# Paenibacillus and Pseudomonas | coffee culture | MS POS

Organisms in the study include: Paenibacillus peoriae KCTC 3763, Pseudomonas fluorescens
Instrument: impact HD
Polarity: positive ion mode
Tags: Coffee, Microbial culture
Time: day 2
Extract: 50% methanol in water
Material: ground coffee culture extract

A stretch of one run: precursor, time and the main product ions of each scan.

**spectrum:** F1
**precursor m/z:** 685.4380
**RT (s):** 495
|Peak m/z|abundance|
|:-:|:-:|
|685.4379|100|

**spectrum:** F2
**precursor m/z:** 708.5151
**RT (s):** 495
|Peak m/z|abundance|
|:-:|:-:|
|665.4626|9|
|664.4592|30|
|663.4550|61|
|609.3994|8|
|608.3934|36|
|607.3896|85|
|553.3275|8|
|552.3283|31|
|551.3260|100|
|497.2743|4|
|496.2639|23|
|495.2595|73|
|439.1962|9|

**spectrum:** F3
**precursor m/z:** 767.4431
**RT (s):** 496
|Peak m/z|abundance|
|:-:|:-:|
|687.4456|10|
|686.4430|42|
|685.4380|100|
|110.0170|12|
|102.0826|8|
|100.0666|7|

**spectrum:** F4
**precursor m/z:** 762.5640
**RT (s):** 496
|Peak m/z|abundance|
|:-:|:-:|
|686.4384|23|
|685.4390|98|
|102.0820|8|
|101.0686|6|
|100.0667|100|
|98.0512|27|
|95.9989|12|

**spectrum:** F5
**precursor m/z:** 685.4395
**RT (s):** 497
|Peak m/z|abundance|
|:-:|:-:|
|685.4394|100|

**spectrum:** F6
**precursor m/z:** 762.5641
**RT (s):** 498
|Peak m/z|abundance|
|:-:|:-:|
|686.4428|17|
|685.4383|89|
|102.0826|11|
|101.0698|8|
|100.0666|100|
|99.0553|5|
|98.0506|32|
|97.0310|5|
|95.9987|11|

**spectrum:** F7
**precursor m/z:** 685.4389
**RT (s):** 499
|Peak m/z|abundance|
|:-:|:-:|
|685.4388|100|

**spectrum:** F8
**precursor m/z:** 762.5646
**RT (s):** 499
|Peak m/z|abundance|
|:-:|:-:|
|686.4405|19|
|685.4388|71|
|102.0825|6|
|101.0699|8|
|100.0668|100|
|98.0508|30|
|97.0305|4|
|95.9977|13|

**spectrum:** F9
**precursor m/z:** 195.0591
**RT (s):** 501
|Peak m/z|abundance|
|:-:|:-:|
|195.0592|41|
|138.0283|100|
|123.0031|15|
|110.0274|20|
|83.0110|8|

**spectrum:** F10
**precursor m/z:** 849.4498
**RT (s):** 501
|Peak m/z|abundance|
|:-:|:-:|
|687.4479|11|
|686.4431|40|
|685.4393|100|
|186.9643|5|
|104.9478|5|

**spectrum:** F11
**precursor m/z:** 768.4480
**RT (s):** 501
|Peak m/z|abundance|
|:-:|:-:|
|687.4453|10|
|686.4411|42|
|685.4391|100|
|110.0167|14|

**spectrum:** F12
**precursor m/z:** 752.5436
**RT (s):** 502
|Peak m/z|abundance|
|:-:|:-:|
|687.4454|8|
|686.4421|27|
|685.4374|42|
|663.4639|6|
|615.4919|6|
|607.3886|11|
|551.3276|6|
|495.2579|8|
|134.9651|6|
|95.9993|16|
|91.0489|10|
|90.0440|100|
|88.0642|8|
|87.0515|5|
|86.0485|20|

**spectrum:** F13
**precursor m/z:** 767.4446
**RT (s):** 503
|Peak m/z|abundance|
|:-:|:-:|
|687.4456|11|
|686.4425|44|
|685.4385|100|
|110.0165|9|
|100.0666|7|

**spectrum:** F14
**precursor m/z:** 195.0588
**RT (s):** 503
|Peak m/z|abundance|
|:-:|:-:|
|195.0595|26|
|138.0285|100|
|123.0014|7|
|110.0281|18|
|108.9939|4|

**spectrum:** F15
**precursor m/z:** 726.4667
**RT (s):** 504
|Peak m/z|abundance|
|:-:|:-:|
|687.4458|11|
|686.4423|47|
|685.4387|100|

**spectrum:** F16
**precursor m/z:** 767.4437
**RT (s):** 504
|Peak m/z|abundance|
|:-:|:-:|
|687.4457|11|
|686.4420|41|
|685.4382|100|
|110.0165|7|
|100.0668|6|

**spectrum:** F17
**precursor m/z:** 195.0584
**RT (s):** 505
|Peak m/z|abundance|
|:-:|:-:|
|195.0578|26|
|139.0305|11|
|138.0281|100|
|123.0017|20|
|110.0279|38|
|83.0113|13|

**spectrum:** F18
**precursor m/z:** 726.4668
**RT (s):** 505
|Peak m/z|abundance|
|:-:|:-:|
|687.4450|11|
|686.4409|47|
|685.4371|100|

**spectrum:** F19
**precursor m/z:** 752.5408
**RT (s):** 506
|Peak m/z|abundance|
|:-:|:-:|
|687.4333|7|
|686.4429|26|
|685.4373|40|
|663.4462|6|
|615.4938|7|
|607.3862|7|
|551.3231|9|
|156.9513|7|
|95.9970|10|
|94.0177|4|
|90.0434|100|
|88.0644|14|
|86.0483|17|
|72.0273|6|

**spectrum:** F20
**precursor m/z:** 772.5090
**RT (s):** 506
|Peak m/z|abundance|
|:-:|:-:|
|688.4493|9|
|687.4454|42|
|686.4414|27|
|685.4382|25|
|114.0844|5|
|111.0459|5|
|111.0204|7|
|110.0165|100|

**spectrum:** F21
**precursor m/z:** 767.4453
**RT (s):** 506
|Peak m/z|abundance|
|:-:|:-:|
|687.4473|11|
|686.4432|41|
|685.4389|100|
|110.0167|7|
|102.0828|5|
|100.0674|5|

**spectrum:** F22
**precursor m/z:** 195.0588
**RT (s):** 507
|Peak m/z|abundance|
|:-:|:-:|
|195.0604|32|
|139.0318|6|
|138.0289|100|
|123.0036|8|
|110.0289|20|

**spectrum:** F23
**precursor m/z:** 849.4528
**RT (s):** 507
|Peak m/z|abundance|
|:-:|:-:|
|687.4467|10|
|686.4420|48|
|685.4392|100|

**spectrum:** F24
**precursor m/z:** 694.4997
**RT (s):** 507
|Peak m/z|abundance|
|:-:|:-:|
|691.5031|5|
|665.4657|11|
|664.4562|23|
|663.4573|67|
|616.4973|20|
|615.4964|100|
|609.4057|9|
|608.3936|50|
|607.3920|96|
|553.3263|8|
|552.3348|30|
|551.3274|77|
|497.2680|4|
|496.2631|26|
|495.2600|53|
|439.1939|8|
|325.1945|5|
|301.1917|5|
|104.9478|9|

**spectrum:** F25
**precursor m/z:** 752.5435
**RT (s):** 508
|Peak m/z|abundance|
|:-:|:-:|
|687.4491|6|
|686.4443|36|
|685.4406|61|
|664.4506|4|
|663.4498|4|
|616.5042|12|
|615.4954|35|
|607.3921|7|
|551.3268|8|
|495.2629|9|
|162.9668|10|
|160.9849|12|
|156.9552|11|
|95.9987|12|
|94.0183|5|
|91.0469|6|
|90.0438|100|
|88.0630|16|
|86.0472|25|
|72.0275|7|

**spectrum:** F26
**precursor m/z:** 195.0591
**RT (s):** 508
|Peak m/z|abundance|
|:-:|:-:|
|195.0600|30|
|138.0283|100|
|123.0032|15|
|110.0284|24|
|108.9980|5|
|83.0106|5|

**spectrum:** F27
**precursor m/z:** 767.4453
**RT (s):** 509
|Peak m/z|abundance|
|:-:|:-:|
|687.4462|11|
|686.4431|44|
|685.4381|100|
|110.0172|10|
|102.0823|5|
|100.0668|8|

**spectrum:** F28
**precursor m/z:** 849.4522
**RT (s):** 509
|Peak m/z|abundance|
|:-:|:-:|
|687.4449|10|
|686.4432|37|
|685.4389|100|
|186.9644|4|
|186.1174|5|
|104.9489|4|

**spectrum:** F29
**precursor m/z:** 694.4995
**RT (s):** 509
|Peak m/z|abundance|
|:-:|:-:|
|665.4620|6|
|664.4600|25|
|663.4591|45|
|617.5078|5|
|616.5034|22|
|615.4967|100|
|609.3972|7|
|608.3954|24|
|607.3924|75|
|553.3296|8|
|552.3303|31|
|551.3276|71|
|496.2656|20|
|495.2616|61|
|439.1940|8|
|325.1998|7|
|301.1916|7|
|104.9478|14|

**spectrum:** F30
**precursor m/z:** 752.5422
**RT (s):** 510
|Peak m/z|abundance|
|:-:|:-:|
|687.4422|7|
|686.4415|21|
|685.4410|56|
|663.4530|11|
|616.5026|10|
|615.4957|44|
|608.4434|5|
|607.3952|10|
|551.3315|12|
|495.2673|8|
|439.1971|5|
|161.9915|4|
|160.9853|9|
|156.9515|28|
|134.9633|6|
|95.9988|17|
|94.0185|8|
|91.0472|9|
|90.0441|100|
|88.0652|27|
|87.0499|6|
|86.0474|14|

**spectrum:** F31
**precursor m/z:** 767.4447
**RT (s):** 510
|Peak m/z|abundance|
|:-:|:-:|
|687.4476|13|
|686.4442|49|
|685.4393|100|
|110.0174|10|
|100.0671|8|

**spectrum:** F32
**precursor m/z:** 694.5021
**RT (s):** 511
|Peak m/z|abundance|
|:-:|:-:|
|691.5147|4|
|665.4614|5|
|664.4543|21|
|663.4580|45|
|617.5018|6|
|616.5062|24|
|615.4972|100|
|609.4062|6|
|608.3925|30|
|607.3918|65|
|553.3380|6|
|552.3295|30|
|551.3282|61|
|496.2664|14|
|495.2660|48|
|439.1952|6|
|301.1937|8|
|104.9474|11|

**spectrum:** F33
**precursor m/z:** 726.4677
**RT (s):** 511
|Peak m/z|abundance|
|:-:|:-:|
|687.4456|11|
|686.4438|45|
|685.4396|100|

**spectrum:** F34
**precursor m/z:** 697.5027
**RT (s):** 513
|Peak m/z|abundance|
|:-:|:-:|
|664.4592|18|
|663.4575|21|
|617.5015|8|
|616.4973|40|
|615.4949|100|
|609.4031|5|
|608.3949|17|
|607.3895|41|
|552.3328|12|
|551.3234|40|
|496.2642|16|
|495.2598|37|
|440.1972|5|
|439.1915|5|
|325.1930|8|
|104.9481|12|

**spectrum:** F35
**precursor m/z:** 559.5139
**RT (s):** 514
|Peak m/z|abundance|
|:-:|:-:|
|559.5141|100|
|557.4813|1|
|557.3967|1|
|251.1022|1|
|195.0716|1|
|193.0539|1|
|181.0593|1|
|122.9999|1|

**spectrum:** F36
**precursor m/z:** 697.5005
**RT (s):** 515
|Peak m/z|abundance|
|:-:|:-:|
|665.4560|6|
|664.4595|15|
|663.4536|29|
|617.5052|10|
|616.5002|49|
|615.4949|100|
|609.3958|6|
|608.3907|18|
|607.3898|46|
|553.3250|5|
|552.3271|20|
|551.3262|43|
|496.2620|9|
|495.2601|41|
|439.1954|7|
|325.1962|9|
|301.1906|9|
|104.9481|17|

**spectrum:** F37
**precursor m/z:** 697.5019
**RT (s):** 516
|Peak m/z|abundance|
|:-:|:-:|
|664.4628|13|
|663.4554|22|
|617.4987|8|
|616.4988|46|
|615.4970|100|
|609.3962|4|
|608.3984|18|
|607.3935|32|
|553.3367|4|
|552.3339|9|
|551.3245|32|
|496.2661|9|
|495.2623|23|
|439.1981|4|
|325.1947|5|
|301.1922|7|
|104.9480|11|

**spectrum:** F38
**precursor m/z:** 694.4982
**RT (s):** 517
|Peak m/z|abundance|
|:-:|:-:|
|665.4655|4|
|664.4614|10|
|663.4603|23|
|616.4995|33|
|615.4937|100|
|609.3934|4|
|608.3942|15|
|607.3920|36|
|552.3279|12|
|551.3242|36|
|496.2635|8|
|495.2632|21|
|325.1931|8|
|301.1929|6|
|104.9480|12|

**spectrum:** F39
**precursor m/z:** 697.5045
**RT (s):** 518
|Peak m/z|abundance|
|:-:|:-:|
|665.4518|4|
|664.4566|13|
|663.4604|13|
|617.5023|14|
|616.4990|48|
|615.4971|100|
|609.3945|6|
|608.3949|20|
|607.3918|30|
|559.5188|5|
|553.3275|5|
|552.3272|12|
|551.3250|30|
|496.2707|6|
|495.2629|30|
|439.1887|5|
|325.1953|10|
|301.1944|7|
|104.9485|8|

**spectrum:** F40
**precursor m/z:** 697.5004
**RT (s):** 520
|Peak m/z|abundance|
|:-:|:-:|
|664.4565|10|
|663.4478|18|
|641.5164|6|
|617.4993|10|
|616.4993|54|
|615.4965|100|
|608.3973|15|
|607.3928|31|
|559.5155|8|
|552.3306|12|
|551.3234|27|
|496.2646|8|
|495.2585|23|
|107.9220|8|
|104.9470|17|
